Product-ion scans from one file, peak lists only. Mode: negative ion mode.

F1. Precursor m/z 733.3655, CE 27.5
<m_z>209.1177 61.9871 227.1283 210.1209 163.1116 253.0930 171.1025 59.0126 83.0489 235.0806 686.5817 71.0125 88.9868 161.0447 75.0075 96.9591</m_z>
<relInt>10000 2710 1530 610 520 440 390 330 320 280 260 250 240 240 220 210</relInt>

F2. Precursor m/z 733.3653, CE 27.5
<m_z>211.1334 71.0126 207.1020 209.1181 59.0125 61.9870 225.1131 109.0650 227.1290 253.0927 461.2010 655.3324 171.1019 293.2135 163.1118 294.2139 637.3242 401.2326</m_z>
<relInt>10000 7979 5269 4470 4399 3521 3181 2230 1920 1639 1610 1541 1450 1220 1180 910 890 870</relInt>

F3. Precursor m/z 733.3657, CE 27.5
<m_z>209.1178 61.9871 227.1292 75.0074 210.1211 83.0490 253.0935 171.1019 445.2066 165.1268 71.0125 59.0126 701.3347 89.0236 163.1117 199.1332 84.0204 211.1326</m_z>
<relInt>10000 4170 1700 1260 720 710 560 460 400 370 330 320 300 270 270 270 240 240</relInt>

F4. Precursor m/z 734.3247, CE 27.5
<m_z>61.9870 209.1177</m_z>
<relInt>10000 310</relInt>

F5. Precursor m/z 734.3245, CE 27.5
<m_z>61.9870</m_z>
<relInt>10000</relInt>

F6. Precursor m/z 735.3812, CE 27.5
<m_z>61.9870 209.1177 197.1177 273.1707 171.1017 227.1286 253.0917 225.1122 207.1023 71.0127 101.0233 210.1216 59.0125 201.1126 235.0822 83.0491 239.1289 433.2092</m_z>
<relInt>10000 9561 7788 3140 1510 1270 1110 970 880 620 570 560 550 530 510 500 490 480</relInt>

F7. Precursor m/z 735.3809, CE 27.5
<m_z>209.1177 61.9870 197.1177 227.1283 253.0927 433.2066 59.0125 210.1208 96.9592 169.1229 71.0125 198.1204 211.1332 89.0234 445.2084 80.9637 78.9579 75.0076</m_z>
<relInt>10000 9629 9629 1379 950 740 690 680 550 500 480 460 450 400 400 370 330 280</relInt>

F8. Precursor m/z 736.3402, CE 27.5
<m_z>61.9870 225.1127 209.1181 211.1329</m_z>
<relInt>10000 380 240 200</relInt>

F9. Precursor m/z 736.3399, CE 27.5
<m_z>61.9870</m_z>
<relInt>10000</relInt>

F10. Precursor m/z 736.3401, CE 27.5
<m_z>61.9870 225.1128</m_z>
<relInt>10000 220</relInt>

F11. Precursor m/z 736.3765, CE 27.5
<m_z>61.9870</m_z>
<relInt>10000</relInt>

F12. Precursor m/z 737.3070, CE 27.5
<m_z>737.3062 80.9640 61.9871 225.0072 94.9797 79.9561 164.9856 209.1178 71.0126 148.9906 152.9855 78.9846 134.9749 509.1698 125.0234 106.9798 215.1285 206.9964</m_z>
<relInt>10000 7861 2971 2710 1780 1570 1440 1120 860 700 700 690 590 470 450 420 380 350</relInt>

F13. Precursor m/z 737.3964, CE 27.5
<m_z>61.9870 209.1177 227.1285 210.1211 83.0490 253.0921 163.1121 80.9641 445.2061 59.0125 71.0125 96.9591 235.0827 273.1707</m_z>
<relInt>10000 9209 1360 480 430 380 320 310 310 280 250 240 200 200</relInt>

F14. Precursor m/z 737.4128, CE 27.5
<m_z>737.4124 277.2175 197.1179 179.1071 278.2213 59.0126 71.0126 161.0964 69.0334 101.0234 151.1118 125.0964 198.1212 253.0925 89.0232 241.1082 223.0961 477.1998</m_z>
<relInt>10000 5371 4250 880 550 520 470 400 390 330 290 220 220 220 210 180 170 160</relInt>

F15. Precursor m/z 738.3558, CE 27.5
<m_z>61.9870</m_z>
<relInt>10000</relInt>

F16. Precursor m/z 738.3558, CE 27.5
<m_z>61.9870</m_z>
<relInt>10000</relInt>

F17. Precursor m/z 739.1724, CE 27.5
<m_z>191.0555 193.0137 385.0775 369.0828 93.0334 173.0448 149.0235 177.0183 85.0282 123.0442 139.0391 87.0075 367.0662 121.0286 135.0444 192.0592 353.0871 195.0290</m_z>
<relInt>10000 2120 2061 1740 1730 1390 670 660 650 650 620 610 540 510 490 450 410 370</relInt>

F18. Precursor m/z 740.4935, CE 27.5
<m_z>61.9870 680.5056 679.5032</m_z>
<relInt>10000 270 210</relInt>

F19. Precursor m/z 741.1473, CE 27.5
<m_z>121.0284 165.0184 209.1177 293.2121 210.1211 294.2156 357.0614 253.0927 227.1284 59.0126 741.1469 71.0126 254.0962 275.2012 195.1382 276.2049 122.0318 228.1322</m_z>
<relInt>10000 7480 6621 3210 2849 2830 1180 1070 900 470 440 420 400 390 370 370 360 360</relInt>

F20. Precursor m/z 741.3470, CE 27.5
<m_z>209.1179 227.1286 741.3466 445.2064 253.0927 210.1207 70.9178 235.0839 61.9869 637.3254 163.1125</m_z>
<relInt>10000 2549 2330 800 720 590 380 370 340 210 200</relInt>

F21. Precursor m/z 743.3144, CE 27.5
<m_z>191.0556 337.0932 93.0335 119.0492 163.0391 85.0283 87.0076 173.0449 338.0956 192.0589 67.0175</m_z>
<relInt>10000 4709 1700 670 510 470 470 430 430 410 280</relInt>

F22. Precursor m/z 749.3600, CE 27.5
<m_z>75.0075 209.1178 227.1283 61.9870 72.9918 210.1217 253.0933</m_z>
<relInt>10000 6411 1140 960 450 330 320</relInt>

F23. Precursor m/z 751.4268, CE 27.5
<m_z>223.1335 309.2072 197.1177 253.0927 291.1967 459.2238 195.1385 205.1228 111.0805 224.1369 59.0125 310.2101 71.0125 211.1336 235.0826 101.0232 179.1432 89.0232</m_z>
<relInt>10000 5000 3931 1940 1331 1070 1030 1010 810 700 610 590 560 560 510 400 380 320</relInt>

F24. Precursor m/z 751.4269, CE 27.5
<m_z>223.1335 309.2072 197.1177 253.0927 291.1965 205.1227 459.2235 195.1384 111.0804 59.0125 224.1368 235.0822 71.0125 310.2105 211.1335 101.0233 179.1432 167.1072</m_z>
<relInt>10000 4109 3911 1470 1110 1040 990 960 770 610 590 560 460 460 390 360 360 350</relInt>

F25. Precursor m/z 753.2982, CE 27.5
<m_z>191.0555 367.1035 93.0335 173.0446 134.0366 87.0076 193.0497 111.0443 368.1071 192.0589 85.0283 67.0175</m_z>
<relInt>10000 3560 2430 910 660 500 490 440 440 410 350 340</relInt>

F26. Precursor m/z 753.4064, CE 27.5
<m_z>209.1178 307.1916 227.1284 289.1812 253.0930 263.2016 71.0125 165.1277 210.1209 83.0490 445.2082 59.0125 163.1120 245.1908 543.2811 101.0233 181.1227 211.1330</m_z>
<relInt>10000 2849 2250 1020 840 670 650 640 640 550 530 520 510 490 440 420 410 410</relInt>

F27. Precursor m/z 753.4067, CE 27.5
<m_z>209.1177 289.1810 307.1916 227.1284 253.0926 207.1022 163.1120 309.2076 210.1209 245.1907 83.0490 59.0125 197.1176 225.1124 71.0125 101.0233 109.0648 165.1276</m_z>
<relInt>10000 2661 2529 1310 1090 1040 930 680 670 650 620 590 570 570 550 460 450 440</relInt>

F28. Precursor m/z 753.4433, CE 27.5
<m_z>277.2173 197.1178 59.0125 278.2207 253.0926 61.9871 235.0822 169.1227 198.1211 433.2079 71.0125 101.0231</m_z>
<relInt>10000 8862 2000 1050 870 810 500 470 460 330 300 220</relInt>

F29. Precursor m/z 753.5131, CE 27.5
<m_z>75.0075 693.4912 61.9870 677.4966 694.4958 83.0490 72.9919 225.1608 675.4816</m_z>
<relInt>10000 2100 930 570 560 390 340 280 210</relInt>

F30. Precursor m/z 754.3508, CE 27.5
<m_z>61.9870</m_z>
<relInt>10000</relInt>

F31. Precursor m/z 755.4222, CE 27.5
<m_z>209.1177 309.2070 197.1177 253.0927 227.1284 291.1968 210.1212 211.1334 111.0804 59.0125 83.0490 163.1120 235.0818 310.2109 101.0233 71.0126 89.0231 165.1276</m_z>
<relInt>10000 3320 2871 1281 1270 1100 590 580 510 430 390 360 310 310 300 290 210 210</relInt>

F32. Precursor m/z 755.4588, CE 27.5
<m_z>277.2173 209.1178 227.1286 253.0926 278.2207 259.1548 235.0822 210.1212 59.0126 71.0125 83.0490 163.1120 101.0233 89.0230 165.1276</m_z>
<relInt>10000 7808 1090 1040 920 910 560 540 440 370 370 320 270 200 200</relInt>

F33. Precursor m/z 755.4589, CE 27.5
<m_z>199.1333 277.2173 278.2201 253.0930 59.0125 259.1551 200.1362 87.0074 235.0821 459.3485 71.0126 181.1224 101.0235</m_z>
<relInt>10000 8101 1020 960 880 750 690 630 420 390 350 240 200</relInt>

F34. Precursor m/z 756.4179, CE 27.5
<m_z>61.9870</m_z>
<relInt>10000</relInt>

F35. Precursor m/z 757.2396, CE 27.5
<m_z>96.9589 757.2395 152.0707 79.9561 122.0601 279.1140 94.0286 120.0808 528.1446 448.1878</m_z>
<relInt>10000 4690 980 760 400 360 340 300 240 220</relInt>

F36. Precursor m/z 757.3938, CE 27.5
<m_z>277.2169 757.4013 78.9578 255.2328 59.0124 61.9870 199.1342 207.1040 71.0122 461.2070 239.1284 178.0411 125.8482 227.1300 591.8589 53.9843 571.2852 122.9512</m_z>
<relInt>10000 7100 5820 4790 3840 3130 3069 2810 2629 2590 2549 2510 2360 2140 2130 2070 2010 2000</relInt>

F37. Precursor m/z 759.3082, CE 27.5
<m_z>225.1128 181.1227 387.1665 209.0813 163.1121 73.0282 59.0125 226.1160 165.0912 71.0125 113.0234 207.1022 89.0232 249.1129 182.1258 101.0232 85.0281 388.1704</m_z>
<relInt>10000 5391 1930 1710 1030 880 750 730 580 550 510 500 420 310 300 280 210 210</relInt>

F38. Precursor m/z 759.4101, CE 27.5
<m_z>277.2181 227.1281 209.1174 78.9577 759.4022 80.9640 295.2306 544.9373 54.9149</m_z>
<relInt>10000 5879 5410 3401 2700 2170 2130 1949 1700</relInt>

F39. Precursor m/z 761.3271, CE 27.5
<m_z>96.9589 761.3270 519.3174 599.2739 61.9870 79.9560 357.2655 259.0133 339.2547 59.0126 71.0126</m_z>
<relInt>10000 5601 1170 1080 910 390 370 360 290 240 200</relInt>

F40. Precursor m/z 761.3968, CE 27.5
<m_z>209.1179 223.1336 227.1284 459.2224 61.9870 59.0124 205.1227 195.1379 253.0928 71.0125 83.0489 651.3346 224.1364 87.0073 210.1210 171.1020 235.0801 445.2057</m_z>
<relInt>10000 9600 1710 1510 1150 980 950 820 820 760 640 590 560 500 490 450 440 430</relInt>

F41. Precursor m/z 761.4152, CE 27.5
<m_z>761.4152 80.9640 225.0071 94.9798 164.9857 79.9562 71.0126 148.9906 152.9854 134.9747 78.9846 122.9747 125.0234 106.9797 85.0283 206.9961 101.0234 505.1753</m_z>
<relInt>10000 7671 1870 1770 1240 1210 890 740 670 660 620 440 420 360 310 300 260 260</relInt>

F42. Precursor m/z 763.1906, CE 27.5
<m_z>96.9684 78.9578 96.9589 763.1926 259.0221 665.2147</m_z>
<relInt>10000 5342 3850 820 770 450</relInt>

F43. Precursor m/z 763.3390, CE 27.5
<m_z>88.9868 60.9918 89.0232 209.1178 88.0028</m_z>
<relInt>10000 1840 540 530 220</relInt>

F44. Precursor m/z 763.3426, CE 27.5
<m_z>96.9589 763.3430 521.3328 601.2905 79.9561 259.0131 359.2797 59.0125 522.3361 71.0126</m_z>
<relInt>10000 5820 1580 1140 430 400 350 260 260 210</relInt>

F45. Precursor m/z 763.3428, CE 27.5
<m_z>96.9589 763.3426 521.3334 601.2902 259.0127 359.2807 79.9561 59.0126 522.3360 602.2910</m_z>
<relInt>10000 5132 1520 1240 430 370 360 260 250 200</relInt>

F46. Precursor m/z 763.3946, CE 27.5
<m_z>763.3943 80.9639 225.0071 94.9796 79.9560 164.9855 71.0124 152.9853 148.9904 78.9846 134.9746 106.9794 122.9747 125.0234 255.2327 101.0232 97.0280 87.0077</m_z>
<relInt>10000 9648 2671 2350 1630 1400 960 800 760 690 610 420 400 390 330 320 310 300</relInt>

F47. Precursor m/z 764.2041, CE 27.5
<m_z>191.0556 410.1093 93.0333 85.0282 218.0453 392.0971 200.0349 173.0448 72.9918 236.0556 87.0076 192.0592 147.0442 133.0284 353.0862 121.0290 135.0439 127.0391</m_z>
<relInt>10000 2410 1370 1100 1090 840 810 780 660 590 580 570 510 430 420 390 390 340</relInt>

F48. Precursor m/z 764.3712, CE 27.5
<m_z>61.9870</m_z>
<relInt>10000</relInt>

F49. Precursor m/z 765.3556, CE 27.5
<m_z>88.9869 60.9918 89.0233 88.0030</m_z>
<relInt>10000 1730 1090 240</relInt>

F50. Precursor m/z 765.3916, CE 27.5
<m_z>209.1177 61.9870 88.9867 227.1282 72.9917 96.9587 83.0487 210.1210 89.0233 253.0921 211.1329 71.0124 171.1023 87.0075 59.0125 163.1110 125.0233 235.2964</m_z>
<relInt>10000 6689 2180 1610 940 700 570 520 510 490 430 420 400 390 380 380 350 330</relInt>

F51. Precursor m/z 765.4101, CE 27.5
<m_z>765.4100 80.9639 225.0071 94.9796 79.9561 164.9855 71.0125 152.9856 148.9905 78.9846 134.9748 125.0235 122.9747 87.0075 106.9796 509.1700 206.9959 101.0233</m_z>
<relInt>10000 8740 2529 2020 1520 1450 940 750 740 680 600 430 390 380 350 330 300 240</relInt>

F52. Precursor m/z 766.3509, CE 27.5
<m_z>61.9871</m_z>
<relInt>10000</relInt>

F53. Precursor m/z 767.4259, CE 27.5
<m_z>767.4252 80.9639 225.0070 94.9796 79.9560 164.9855 152.9855 71.0126 148.9905 78.9847 134.9747 511.1860 87.0074 106.9796 122.9746 101.0230 85.0282 206.9965</m_z>
<relInt>10000 9619 2949 2200 1710 1670 1000 950 900 860 600 530 460 450 430 390 330 320</relInt>

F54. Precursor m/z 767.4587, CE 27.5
<m_z>277.2173 211.1335 59.0125 278.2209 253.0927 235.0816 212.1372 183.1383 80.9638 101.0231 71.0125 447.2217</m_z>
<relInt>10000 7598 1650 900 810 560 430 350 320 250 230 230</relInt>

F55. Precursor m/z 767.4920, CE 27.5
<m_z>88.9868 60.9918 89.0232 88.0028 87.0074 677.4976 675.4833</m_z>
<relInt>10000 1600 1320 590 240 230 200</relInt>

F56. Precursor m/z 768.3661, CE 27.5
<m_z>61.9870</m_z>
<relInt>10000</relInt>

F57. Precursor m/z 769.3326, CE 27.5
<m_z>769.3320 80.9639 225.0069 94.9796 61.9870 164.9855 79.9561 209.1177 148.9907 71.0126 78.9846 152.9853 134.9747 125.0233 509.1667 101.0232 122.9745 206.9966</m_z>
<relInt>10000 7681 2949 1810 1639 1560 1350 1090 880 790 690 680 600 410 380 350 350 350</relInt>

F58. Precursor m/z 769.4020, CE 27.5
<m_z>769.4017 197.1177 209.1178 61.9871 171.1018 225.1129 71.0125 59.0126 253.0929 179.1073 289.1809 227.1289 305.1760 69.0332 198.1210 207.1015 125.0959 101.0232</m_z>
<relInt>10000 8970 3450 1670 1340 1160 1020 1000 950 810 800 780 540 530 530 520 500 490</relInt>

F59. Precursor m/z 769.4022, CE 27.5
<m_z>769.4020 197.1177 171.1018 209.1179 225.1128 71.0125 59.0125 179.1068 253.0925 61.9871 198.1218 111.0806 309.2066 69.0333 125.0962 151.1115 101.0232 211.1333</m_z>
<relInt>10000 8779 1520 1410 1030 900 700 700 640 570 570 520 520 510 490 480 430 400</relInt>

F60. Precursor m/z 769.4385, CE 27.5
<m_z>277.2173 213.1127 185.1176 59.0125 171.1018 278.2213 167.1071 155.1072 195.1020 253.0925 61.9870 71.0126 127.1118 80.9639 449.2023 431.1922 214.1167 101.0231</m_z>
<relInt>10000 4250 3379 2350 1970 980 840 750 600 560 500 420 410 370 360 350 300 270</relInt>

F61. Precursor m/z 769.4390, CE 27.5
<m_z>277.2177 209.1180 737.4124 197.1179 169.1230 769.4370 227.1286 278.2213 253.0925 59.0126 71.0127 738.4199 210.1211 101.0234 235.0824 185.1182 213.1129 89.0232</m_z>
<relInt>10000 8188 2529 2520 1350 1210 980 970 950 890 780 620 560 520 470 410 350 300</relInt>

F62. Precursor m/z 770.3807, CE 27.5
<m_z>61.9870 209.1178</m_z>
<relInt>10000 340</relInt>

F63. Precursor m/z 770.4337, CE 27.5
<m_z>61.9871</m_z>
<relInt>10000</relInt>

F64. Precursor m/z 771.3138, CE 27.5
<m_z>96.9590 96.9685 78.9578 61.9871 79.9560 209.1175</m_z>
<relInt>10000 3569 2450 480 300 290</relInt>

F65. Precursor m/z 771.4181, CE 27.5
<m_z>209.1179 325.2022 227.1285 253.0928 197.1179 211.1337 109.0649 307.1922 210.1213 61.9871 207.1023 327.2180 171.1020 83.0490 163.1120 59.0126 71.0126 235.0823</m_z>
<relInt>10000 2920 1281 1250 1060 940 770 700 690 660 620 590 520 500 490 440 440 360</relInt>

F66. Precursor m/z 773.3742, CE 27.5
<m_z>209.1180 227.1285 61.9871 773.3730 96.9592 327.2172 253.0924 445.2078 78.9578 235.0821 71.0125 83.0488 116.9273 637.3231 171.1025 96.9686 705.4439 720.4205</m_z>
<relInt>10000 3379 1980 1720 1420 1370 1100 1020 600 570 470 440 440 380 340 320 320 310</relInt>

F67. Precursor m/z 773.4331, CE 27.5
<m_z>209.1179 309.2070 201.1127 197.1178 253.0928 291.1965 227.1289 211.1339 61.9870 96.9590 59.0125 71.0124 111.0803 235.0817 310.2096 101.0232 210.1210 199.1333</m_z>
<relInt>10000 4951 4390 3669 2991 1460 1360 1281 1250 1030 790 630 590 580 570 560 540 480</relInt>

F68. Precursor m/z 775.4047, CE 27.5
<m_z>61.9871 277.2175 225.1131 171.1021 721.4163 207.1020 695.4003 461.2013 199.0973 443.1934 253.0926 78.9579 278.2212 235.0825 59.0125 722.4218 71.0126 152.9950</m_z>
<relInt>10000 8149 5132 2410 2230 1990 1910 1450 1300 1030 970 920 910 830 680 660 590 490</relInt>

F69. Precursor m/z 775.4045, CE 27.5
<m_z>293.2122 209.1178 775.4060 227.1295 61.9870 253.0927 78.9578 294.2135 529.3044 275.1998 152.9949 59.0124 211.1336 635.6053 744.1129 770.2285 534.2771 223.1325</m_z>
<relInt>10000 8530 4089 2400 1960 1949 1240 1110 920 790 650 550 550 550 540 530 500 480</relInt>

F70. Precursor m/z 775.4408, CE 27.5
<m_z>61.9870 59.0126 277.2156 211.1331 78.9579 715.4587 285.6953 396.1610 87.0076 149.9076 60.9829 158.0583</m_z>
<relInt>10000 9629 4670 4441 4260 2949 2480 2480 2460 2400 2310 2230</relInt>

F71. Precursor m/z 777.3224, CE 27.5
<m_z>96.9589 777.3220 535.3124 615.2690 373.2597 79.9561 259.0129 536.3166 59.0126 355.2477 71.0126 227.0704</m_z>
<relInt>10000 5352 1470 1010 620 560 310 280 240 240 220 220</relInt>

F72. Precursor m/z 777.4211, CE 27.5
<m_z>277.2175 209.1181 227.1286 201.1125 61.9872 253.0926 777.4258 235.0822 723.4356 463.2185 278.2208 199.1335 513.3076 445.2078 724.4393 101.0232 59.0126 225.1114</m_z>
<relInt>10000 6030 3530 3501 1541 1510 1370 1170 1160 940 910 720 720 600 440 430 400 400</relInt>

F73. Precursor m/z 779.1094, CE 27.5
<m_z>151.0028 178.9978 315.0147 107.0127 65.0019 83.0125 180.0012 152.0063 271.0249 63.0228</m_z>
<relInt>10000 9849 2150 1580 830 520 400 290 250 230</relInt>

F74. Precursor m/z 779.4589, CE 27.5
<m_z>223.1335 277.2173 59.0125 459.2235 195.1385 205.1228 253.0927 224.1368 278.2204 71.0126 101.0233 179.1437 235.0817 167.1070 69.0333 80.9639 441.2115 89.0232</m_z>
<relInt>10000 7749 2600 1240 1030 970 850 620 620 380 330 330 330 320 270 250 250 220</relInt>

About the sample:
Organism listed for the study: Kadsura longipedunculata
MS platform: Q Exactive
Dataset: Reference metabolome of Kadsura longipedunculata, several tissues, redundant spectra removed
